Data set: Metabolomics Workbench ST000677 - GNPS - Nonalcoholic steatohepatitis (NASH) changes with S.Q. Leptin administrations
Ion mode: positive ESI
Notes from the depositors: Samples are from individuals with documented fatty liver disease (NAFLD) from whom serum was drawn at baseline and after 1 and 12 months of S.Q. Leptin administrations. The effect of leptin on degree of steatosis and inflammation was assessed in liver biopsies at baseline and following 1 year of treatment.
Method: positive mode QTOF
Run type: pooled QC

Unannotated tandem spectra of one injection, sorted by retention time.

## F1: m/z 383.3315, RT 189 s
301.1410 66
323.2265 99
324.2366 4
383.3298 100

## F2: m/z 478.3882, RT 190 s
59.0617 2
88.1121 41
309.2043 5
346.2931 5
437.3208 3
442.3721 4
443.3360 5
443.3687 3
460.1962 4
461.3726 18
478.3927 100

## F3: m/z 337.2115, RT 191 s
59.0620 100
201.0421 8
279.0948 18
319.2951 8
337.2160 78

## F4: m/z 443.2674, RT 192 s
309.2083 47
323.2253 100
383.2469 32
443.2664 57

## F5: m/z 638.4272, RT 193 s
59.0624 15
390.9706 1
496.3278 1
581.2213 1
582.2557 2
585.4602 2
597.3307 1
603.4924 1
621.2986 2
621.3264 3
638.4251 100

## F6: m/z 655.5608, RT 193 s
59.0632 7
526.1797 8
581.2589 8
582.2526 25
638.3062 100
655.5643 84

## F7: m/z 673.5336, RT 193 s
329.2427 100
367.2821 17
389.2654 6
673.5353 70

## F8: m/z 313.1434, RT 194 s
91.0551 80
149.0244 100
205.0855 32
281.2420 4
296.1851 5
313.1439 54

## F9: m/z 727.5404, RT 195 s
309.2078 9
323.2245 5
383.2485 6
443.2667 18
607.4958 7
667.5175 100
727.5390 12

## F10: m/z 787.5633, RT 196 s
184.0730 3
309.2110 11
383.2491 7
401.2475 3
443.2671 61
635.4922 6
653.5020 6
667.5269 6
727.5435 27
787.5649 100

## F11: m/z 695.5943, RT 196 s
351.3078 100
580.5356 41
635.4573 10
695.6003 39

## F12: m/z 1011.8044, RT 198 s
635.4840 3
667.5146 59
727.5441 10
951.6958 3
951.7402 3
1011.8055 100

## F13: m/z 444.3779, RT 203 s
59.0626 31
185.1158 2
310.2140 2
323.2263 3
324.2285 10
381.3740 4
384.2626 3
395.3329 2
409.3724 5
427.3740 5
444.3796 100

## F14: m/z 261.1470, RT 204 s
54.9875 6
98.9759 100
99.9775 32
99.9843 8
113.0582 5
139.9994 24
140.0114 6
140.9978 6
141.0075 20
158.9949 39
159.0338 50
159.9932 11
160.0040 16
160.0274 14
160.0401 17
169.0883 6
200.0173 7
201.0276 9
201.0612 61
220.0553 12
220.0877 10
226.1625 32
244.1158 11
244.1504 10

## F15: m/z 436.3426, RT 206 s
113.1329 2
149.0224 38
167.0325 7
261.1470 3
279.1620 8
377.1286 5
391.2838 53
419.3847 4
436.3414 100

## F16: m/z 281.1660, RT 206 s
121.0282 4
149.0221 53
150.0254 76
151.0274 100
205.0829 4
206.0854 7
207.0936 21
281.1637 22

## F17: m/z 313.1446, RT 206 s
91.0541 78
149.0220 100
205.0858 29
239.0718 7
245.2316 4
296.1990 5
313.1455 57

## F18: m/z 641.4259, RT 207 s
219.1741 100
301.1351 5
361.2318 5
363.2760 6
624.4073 12
641.4257 87

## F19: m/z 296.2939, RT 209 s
149.0235 100
205.0858 20
279.1599 23
296.2952 11

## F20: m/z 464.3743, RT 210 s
74.0982 51
165.0947 12
207.0376 3
223.0606 4
341.0177 11
343.0178 3
429.0878 15
429.3516 3
429.3671 12
429.3843 3
446.3670 9
446.3891 3
447.0991 6
447.1154 6
447.3829 5
464.3744 100

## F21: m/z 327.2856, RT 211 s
59.0667 8
77.0419 12
80.9736 6
81.0685 5
88.1147 6
98.9837 100
112.0760 5
137.0130 5
148.0604 7
151.0533 12
152.0612 45
153.0681 19
168.0544 7
174.9910 79
187.0340 4
215.0228 54
227.0860 11
228.0901 15
229.1061 7
233.0365 56
251.0015 60
251.0490 22
266.9970 7
277.2185 6
286.1727 12
309.2460 4
309.3105 4
310.2181 5

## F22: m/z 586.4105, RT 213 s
119.0841 19
135.0840 4
179.1327 5
196.0955 7
196.1405 6
279.2410 4
281.2456 5
289.2536 9
297.2393 7
302.1489 4
413.2637 12
414.2672 6
474.9988 20
491.3736 6
523.4483 5
523.4713 10
526.2051 6
545.3840 5
551.0707 4
551.4405 5
551.4930 13
569.0627 4
569.3159 10
569.3373 14
569.3834 100
569.4668 19

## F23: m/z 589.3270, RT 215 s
59.0623 10
531.2830 1
587.4412 1
589.3238 100

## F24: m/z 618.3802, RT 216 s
88.1121 14
337.2485 1
339.3270 1
340.3340 3
441.3191 1
455.3370 2
455.3772 1
500.1512 1
517.3461 1
531.2822 2
558.3358 1
559.1691 5
559.2147 1
583.4402 3
583.4683 1
601.4106 1
601.4844 1
618.3778 100

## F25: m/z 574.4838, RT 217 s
149.0226 33
205.0851 30
277.2137 14
279.1585 100
279.2315 15
296.1840 6
473.3644 6
521.4368 5
539.4427 13
556.4499 5
557.4572 77

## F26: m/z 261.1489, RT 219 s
81.0723 9
98.9762 100
99.9788 9
99.9836 14
124.1096 6
140.0020 21
140.9995 18
158.9966 21
159.9997 28
160.0307 10
160.0419 6
170.0834 7
177.0456 10
200.0640 14
201.0184 11
201.0534 7
220.1043 15
226.1422 8

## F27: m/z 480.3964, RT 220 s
88.1127 57
89.1161 24
90.1234 4
167.9939 17
223.0633 4
281.0632 4
338.2023 2
445.3688 3
462.2544 11
463.3593 3
463.3846 12
480.3951 100

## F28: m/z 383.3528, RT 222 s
109.1012 38
127.1113 9
301.1413 100
323.2235 7
365.3327 5
365.3495 8

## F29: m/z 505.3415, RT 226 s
59.0634 17
89.0605 1
115.0884 1
128.9547 1
133.0600 1
134.0659 1
149.0211 2
168.0407 1
188.1461 1
193.0528 1
328.2892 2
338.2345 1
392.2833 2
398.1371 3
429.3717 5
429.3908 2
447.3846 4
469.4149 1
470.3565 3
487.4136 2
488.3222 1
496.8755 2
505.3382 100

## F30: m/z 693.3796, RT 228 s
59.0622 3
301.1400 5
302.1432 8
303.1463 3
413.2648 10
414.2684 17
415.2728 17
633.1769 1
633.2925 1
633.4501 1
693.3809 100

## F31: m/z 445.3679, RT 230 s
59.0633 6
73.0513 2
111.1191 2
165.0842 3
167.0797 2
167.1508 2
175.0533 4
185.1207 2
202.9588 2
203.0855 3
205.1190 1
207.0286 3
215.1714 2
219.1345 1
271.1998 2
301.1502 3
305.0230 2
335.1818 2
341.0117 3
361.0962 5
399.3618 8
410.3990 4
417.1577 11
427.3607 17
428.2419 2
428.3781 8
429.0750 2
445.3643 100

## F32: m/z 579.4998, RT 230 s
301.1407 100
561.4860 11
579.5037 29

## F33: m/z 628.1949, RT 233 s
207.0312 5
223.0633 27
266.9990 17
281.0512 18
297.0812 9
341.0178 17
355.0703 85
371.1016 100
429.0898 17
445.1201 32
593.1559 10
611.1679 7
628.1944 63

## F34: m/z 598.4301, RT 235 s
405.3738 100
471.3902 6
527.4780 6
527.4994 7
545.3864 11
545.4941 32
563.4587 4
563.5050 25
581.5092 24
598.4359 89

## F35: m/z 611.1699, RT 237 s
207.0297 8
220.9723 8
223.0641 10
266.9971 12
268.0120 4
281.0556 6
297.0903 5
301.1497 5
341.0026 6
341.0325 11
355.0697 71
356.0602 8
363.1673 4
363.1823 6
371.1051 100
415.0432 4
419.2330 7
429.0843 7
445.1045 16
475.2973 5
506.8833 4
549.1730 5
551.2820 18
593.1375 10
593.1775 5
611.1678 36

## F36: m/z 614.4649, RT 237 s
177.0910 15
245.2227 2
263.2400 2
279.2391 2
281.2476 16
282.0585 2
297.2415 3
299.2525 6
301.1484 2
317.2673 12
335.1241 2
336.1236 3
356.0763 2
358.0555 2
364.1758 2
413.2629 2
415.2280 6
489.0336 6
494.3630 1
554.3864 2
555.3472 2
561.4774 6
579.0906 2
579.4959 7
579.5312 2
597.1113 2
597.5012 11
614.4606 100

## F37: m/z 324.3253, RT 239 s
86.0994 1
149.0222 18
205.0834 5
279.0932 2
279.1605 14
289.1749 1
307.1779 1
324.3264 100

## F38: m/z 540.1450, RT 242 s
102.1285 30
207.0264 10
207.0399 17
209.0307 23
223.0623 100
224.0637 7
224.0748 14
225.0579 61
281.0507 76
282.0464 19
283.0453 77
283.0602 27
297.0865 16
299.0549 39
299.0714 20
299.0841 12
301.0540 8
301.0663 12
496.3073 16
505.0901 16
505.1048 10
523.1002 13
523.1241 32
540.1466 93

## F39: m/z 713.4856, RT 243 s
135.0612 1
163.1098 9
219.1759 18
278.9304 1
301.1324 1
301.1532 1
410.1635 1
413.2521 2
416.1302 3
435.3470 2
443.2646 1
472.2062 12
528.2587 12
528.2756 14
530.4359 2
530.4598 3
540.0117 2
577.4049 1
584.3334 4
602.0098 1
615.4958 1
653.2477 1
653.3812 4
677.2474 2
713.4871 100

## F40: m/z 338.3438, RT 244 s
55.0572 3
59.0630 32
60.0633 9
60.0831 7
69.0727 2
83.0892 2
88.1123 2
121.1063 1
123.1156 5
135.1217 2
142.1254 2
149.0219 4
149.1382 3
163.1491 5
170.1500 2
177.1597 2
205.0813 2
205.1965 3
256.2612 7
279.1648 5
280.0927 3
303.3026 13
321.3101 12
338.3411 100

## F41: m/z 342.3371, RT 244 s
301.1395 100
325.3088 32
342.3333 17

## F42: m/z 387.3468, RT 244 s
85.0660 25
137.1389 5
267.2787 5
320.2963 14
327.0784 22
328.0787 7
369.3304 100
370.3425 12
387.3423 32

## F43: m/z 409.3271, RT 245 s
149.0224 100
150.0260 51
167.0332 11
168.0373 7
279.1568 5
280.1607 10
392.2865 97
409.3266 78

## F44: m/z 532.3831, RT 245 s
83.0820 2
88.1127 2
111.1136 3
119.0841 8
133.0629 5
142.1313 4
259.1433 3
259.1600 11
313.2572 4
313.2782 23
325.3223 21
351.3217 3
361.3114 4
370.3357 4
423.2704 2
497.3590 5
497.3824 41
497.4219 5
515.3323 16
515.3790 9
515.4127 12
532.3859 100

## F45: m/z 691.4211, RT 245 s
301.1407 34
413.2662 100
691.4176 36

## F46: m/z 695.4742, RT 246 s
219.1733 13
580.5405 100
635.3820 4
678.4432 6
695.4762 21

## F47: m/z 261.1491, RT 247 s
98.9741 79
98.9823 18
99.9780 52
140.0020 34
141.0056 29
149.0272 11
159.0180 6
159.0329 32
160.0031 36
160.0314 41
163.1478 11
177.0642 6
200.0657 25
201.0571 47
226.2162 13
261.1460 100

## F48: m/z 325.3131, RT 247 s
59.0637 38
69.0723 58
83.0886 13
86.0949 26
86.1041 13
88.1136 33
88.1248 13
95.0883 27
135.1145 8
149.0233 51
149.0280 17
150.0264 43
153.1239 50
191.1810 39
204.9321 50
205.0906 30
220.9885 73
267.1661 11
280.1608 100
289.2867 72
307.3125 62

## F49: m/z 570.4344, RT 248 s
133.0626 4
177.0906 24
219.2024 4
263.2379 8
290.2682 2
377.3358 14
489.3999 6
489.4628 53
499.4344 5
499.4550 3
499.4787 5
507.4721 14
517.4308 3
517.4577 44
535.4753 26
553.4280 3
553.4874 47
570.4331 100

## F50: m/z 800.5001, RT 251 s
149.0234 8
167.0318 3
184.0730 15
279.1551 3
391.2812 22
392.2867 38
393.2861 23
409.3183 3
413.2741 4
782.5634 76
800.5031 100

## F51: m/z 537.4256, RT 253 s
59.0626 15
135.0697 1
281.0455 1
282.0547 1
337.2041 1
375.2780 2
385.2943 1
413.2728 1
414.2760 1
430.1037 1
477.2949 1
477.3142 1
477.3330 2
479.3809 1
502.4561 1
504.1156 1
519.4718 1
520.3958 2
537.4228 100
